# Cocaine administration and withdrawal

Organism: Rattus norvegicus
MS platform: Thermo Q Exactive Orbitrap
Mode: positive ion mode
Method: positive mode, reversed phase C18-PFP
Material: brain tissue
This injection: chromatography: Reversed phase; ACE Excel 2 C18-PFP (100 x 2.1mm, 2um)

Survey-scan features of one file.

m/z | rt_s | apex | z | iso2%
90.5 | 8 | 6.8e4 | - | -
263.0 | 32 | 3.7e4 | - | -
288.1 | 32 | 3.2e4 | - | -
318.8 | 32 | 2.9e4 | - | -
234.0 | 32 | 1.1e5 | - | -
194.8 | 32 | 9.2e4 | - | -
400.5 | 32 | 8.9e4 | - | -
135.1 | 32 | 7.4e4 | - | -
308.2 | 32 | 6.5e4 | - | -
120.3 | 32 | 5.7e4 | - | -
515.3 | 32 | 4.8e4 | - | -
332.5 | 32 | 4.6e4 | - | -
191.9 | 32 | 4.4e4 | - | -
545.4 | 32 | 4.3e4 | - | -
348.2 | 32 | 4.2e4 | - | -
652.6 | 32 | 3.9e4 | - | -
533.8 | 32 | 3.0e4 | - | -
625.6 | 32 | 3.0e4 | - | -
531.0 | 32 | 2.9e4 | - | -
488.2 | 32 | 2.8e4 | - | -
644.5 | 32 | 2.8e4 | - | -
715.3 | 32 | 2.8e4 | - | -
180.9 | 32 | 1.0e5 | - | -
177.0 | 32 | 6.8e4 | - | -
174.0 | 32 | 4.3e4 | - | -
660.6 | 32 | 3.9e4 | - | -
586.4 | 32 | 3.8e4 | - | -
530.2 | 32 | 3.6e4 | - | -
176.1 | 32 | 3.6e4 | - | -
709.5 | 32 | 3.5e4 | - | -
249.9 | 32 | 3.2e4 | - | -
438.9 | 32 | 3.1e4 | - | -
254.9 | 32 | 3.1e4 | - | -
526.4 | 32 | 3.0e4 | - | -
330.9 | 32 | 2.9e4 | - | -
485.4 | 32 | 2.9e4 | - | -
324.0 | 32 | 2.8e4 | - | -
303.9 | 33 | 7.0e4 | - | -
184.8 | 33 | 6.9e4 | - | -
516.2 | 33 | 4.0e4 | - | -
621.1 | 33 | 4.0e4 | 1 | -
286.7 | 33 | 3.9e4 | - | -
843.3 | 33 | 3.9e4 | - | -
513.9 | 33 | 3.7e4 | - | -
323.1 | 33 | 3.1e4 | - | -
333.6 | 33 | 3.0e4 | - | -
554.4 | 33 | 3.0e4 | - | -
647.1 | 33 | 2.9e4 | 1 | -
615.7 | 33 | 2.8e4 | 1 | -
588.1 | 33 | 2.8e4 | - | -
304.6 | 33 | 1.1e5 | - | -
401.6 | 33 | 9.6e4 | - | -
251.1 | 33 | 6.2e4 | - | -
305.5 | 33 | 5.9e4 | - | -
572.6 | 33 | 4.8e4 | - | -
673.4 | 33 | 4.3e4 | - | -
688.5 | 33 | 3.8e4 | - | -
425.6 | 33 | 3.6e4 | - | -
508.5 | 33 | 3.4e4 | - | -
595.9 | 33 | 3.0e4 | - | -
501.2 | 33 | 2.9e4 | - | -
380.2 | 33 | 2.8e4 | - | -
324.6 | 33 | 2.8e4 | - | -
465.4 | 33 | 2.8e4 | - | -
694.1 | 33 | 2.7e4 | - | -
162.2 | 34 | 1.1e5 | - | -
402.5 | 34 | 1.0e5 | - | -
161.1 | 34 | 6.7e4 | - | -
248.9 | 34 | 6.3e4 | - | -
262.6 | 34 | 5.6e4 | - | -
544.3 | 34 | 5.0e4 | - | -
217.0 | 34 | 5.0e4 | - | -
247.9 | 34 | 4.7e4 | - | -
430.1 | 34 | 4.5e4 | - | -
306.5 | 34 | 4.4e4 | - | -
437.8 | 34 | 3.6e4 | - | -
436.7 | 34 | 3.6e4 | - | -
261.0 | 34 | 3.5e4 | - | -
206.2 | 34 | 3.3e4 | - | -
613.7 | 34 | 3.3e4 | - | -
468.9 | 34 | 2.8e4 | - | -
514.9 | 34 | 7.2e4 | - | -
705.3 | 34 | 5.5e4 | - | -
265.1 | 34 | 5.1e4 | - | -
515.8 | 34 | 4.7e4 | - | -
173.1 | 34 | 4.2e4 | - | -
687.5 | 34 | 3.9e4 | - | -
466.1 | 34 | 3.9e4 | - | -
728.4 | 34 | 3.7e4 | - | -
568.8 | 34 | 3.6e4 | - | -
472.3 | 34 | 3.5e4 | - | -
684.1 | 34 | 3.4e4 | - | -
302.0 | 34 | 3.2e4 | - | -
634.0 | 34 | 2.9e4 | 1 | -
552.6 | 34 | 2.8e4 | - | -
318.1 | 34 | 2.8e4 | - | -
215.2 | 34 | 9.3e4 | - | -
300.9 | 34 | 6.2e4 | - | -
449.0 | 34 | 3.7e4 | - | -
302.8 | 34 | 3.4e4 | - | -
